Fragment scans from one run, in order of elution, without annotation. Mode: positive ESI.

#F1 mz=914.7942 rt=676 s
165.0915:0.101
429.3715:0.056
485.4190:0.008
486.4304:0.161
601.5173:0.019
615.5306:0.024
617.5456:0.016
893.7206:0.008
897.7469:0.007
914.8011:1.000

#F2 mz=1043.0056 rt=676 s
504.5134:0.025
522.5239:0.049
540.5352:0.015
758.7383:0.030
760.7519:0.278
778.7634:0.036
786.7686:0.406
788.7843:0.021
804.7807:0.054
1043.0074:1.000

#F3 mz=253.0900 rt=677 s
59.0649:0.528
88.9387:0.036
114.9528:0.044
116.9690:0.992
134.9786:0.083
152.9893:0.042
195.0364:1.000
253.0898:0.096

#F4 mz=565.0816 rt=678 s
116.9691:0.027
195.0360:0.281
252.9528:0.011
268.9515:0.035
310.9968:0.064
329.0072:0.160
353.0426:0.025
371.0546:1.000
565.0823:0.103

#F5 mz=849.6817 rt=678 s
549.4865:0.480
550.4904:0.876
551.5020:0.148
552.5055:0.252
575.5027:0.473
576.5056:1.000
577.5188:0.193
578.5214:0.459
603.5322:0.110
604.5364:0.255

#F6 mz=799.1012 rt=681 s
217.0181:0.702
393.0365:0.028
411.0468:1.000
587.0608:0.056
605.0729:0.303
781.0915:0.011
799.1008:0.156

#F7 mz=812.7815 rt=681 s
217.0187:0.032
236.2356:0.031
262.2527:0.053
264.2695:0.042
530.5281:0.049
539.4954:0.017
584.5747:0.041
612.6141:0.022
619.0079:0.022
812.7829:1.000

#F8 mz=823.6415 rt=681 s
522.4562:0.015
523.4710:0.103
524.4739:0.200
549.4866:0.143
550.4893:0.288
551.4987:0.025
552.5074:0.037
577.5173:0.075
578.5211:0.182
823.6412:1.000

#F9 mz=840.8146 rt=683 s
236.2366:0.019
262.2524:0.076
264.2681:0.036
558.5624:0.019
567.5267:0.017
584.5746:0.047
586.5887:0.025
600.5106:0.016
612.6029:0.024
840.8119:1.000

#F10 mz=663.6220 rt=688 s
327.0763:0.006
383.1394:0.014
439.2042:0.039
469.3326:0.010
495.2657:0.155
551.3265:0.120
607.3897:0.129
661.5132:0.006
661.5593:0.012
663.6273:1.000

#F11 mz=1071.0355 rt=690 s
786.7670:0.151
788.7842:0.197
804.7782:0.015
806.7929:0.024
814.7998:0.173
816.8207:0.020
832.8042:0.019
842.8292:0.025
876.9897:0.015
1071.0383:1.000

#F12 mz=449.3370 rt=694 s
59.0646:1.000
116.9675:0.034
149.0215:0.034
150.0261:0.041
195.0360:0.086
217.0176:0.026
255.1914:0.045
283.1414:0.033
366.1842:0.030
391.1824:0.038

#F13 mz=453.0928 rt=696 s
187.0378:0.019
217.0179:0.351
258.2638:0.013
259.0649:1.000
453.0925:0.291

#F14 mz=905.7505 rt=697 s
578.5198:0.015
603.5328:0.070
604.5367:0.130
605.5472:0.121
606.5516:0.216
623.4997:0.018
632.5680:0.016
888.8054:0.012
902.8872:0.010
905.7572:1.000

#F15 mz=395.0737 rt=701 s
98.9405:0.059
140.9875:0.115
158.9986:0.027
195.0358:0.038
201.0442:1.000
219.0539:0.032
232.9820:0.057
293.0060:0.034
335.0539:0.102
395.0724:0.739

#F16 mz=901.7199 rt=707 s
599.5017:0.028
600.5060:0.055
601.5176:0.515
602.5213:1.000
603.5329:0.275
604.5364:0.543
628.5376:0.020
866.7661:0.026
884.7741:0.219
898.9385:0.028

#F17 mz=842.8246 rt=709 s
236.2358:0.023
264.2681:0.103
545.4556:0.042
547.4718:0.033
586.5902:0.120
597.4872:0.029
599.5012:0.019
614.6198:0.033
825.6993:0.037
842.8287:1.000

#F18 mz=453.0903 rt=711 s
187.0336:0.015
217.0177:0.310
259.0649:1.000
453.0931:0.283

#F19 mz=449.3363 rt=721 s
59.0646:1.000
149.0239:0.024
195.0369:0.056
255.0003:0.029
255.1223:0.038
255.1810:0.022
356.0710:0.028
366.1892:0.026
407.1958:0.023
431.0244:0.027

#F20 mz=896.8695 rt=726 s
262.2531:0.028
264.2685:0.121
575.5021:0.065
597.4867:0.111
599.5018:0.366
601.5182:0.109
612.6068:0.036
614.6220:0.155
879.7419:0.162
896.8768:1.000

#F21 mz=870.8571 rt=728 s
264.2685:0.115
549.4865:0.061
571.4716:0.123
573.4872:0.718
575.5024:0.362
597.4865:0.297
599.5024:0.385
614.6221:0.124
853.7259:0.347
870.8600:1.000

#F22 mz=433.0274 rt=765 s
149.0235:0.067
195.0357:0.076
217.0173:0.093
237.0832:0.032
238.0857:0.033
238.9992:1.000
239.0886:0.053
263.0539:0.029
345.0565:0.042
433.0273:0.314

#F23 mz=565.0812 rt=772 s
116.9689:0.030
195.0364:0.263
268.9500:0.032
295.0018:0.012
310.9969:0.057
329.0075:0.147
353.0443:0.031
371.0548:1.000
565.0812:0.101

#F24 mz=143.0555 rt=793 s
59.0641:1.000
60.0482:0.249
60.0576:0.036
82.9996:0.068
84.0828:0.556
101.0111:0.040
101.0349:0.068
101.1086:0.967
102.0924:0.452
126.0918:0.052

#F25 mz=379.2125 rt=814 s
149.0237:0.590
154.9328:0.143
196.9435:0.171
198.9589:0.082
214.9538:1.000
256.9643:0.258
257.0014:0.292
258.9452:0.120
258.9645:0.135
319.0015:0.098

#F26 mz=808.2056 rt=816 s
555.1734:0.025
614.1800:0.861
616.1776:0.109
808.2073:1.000

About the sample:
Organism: Homo sapiens
Study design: Lipidomics of subcutaneous white adipose tissue biopsies from patients carrying different hormone-sensitive lipase (HSL) variants. The design compares wild type, heterozygous and knockout HSL carriers.
This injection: material: white subcutaneous adipose tissue; method: QTOF positive mode
Study: Metabolomics Workbench ST000662 - GNPS - Lipidomics of hormone-sensitive lipase variants
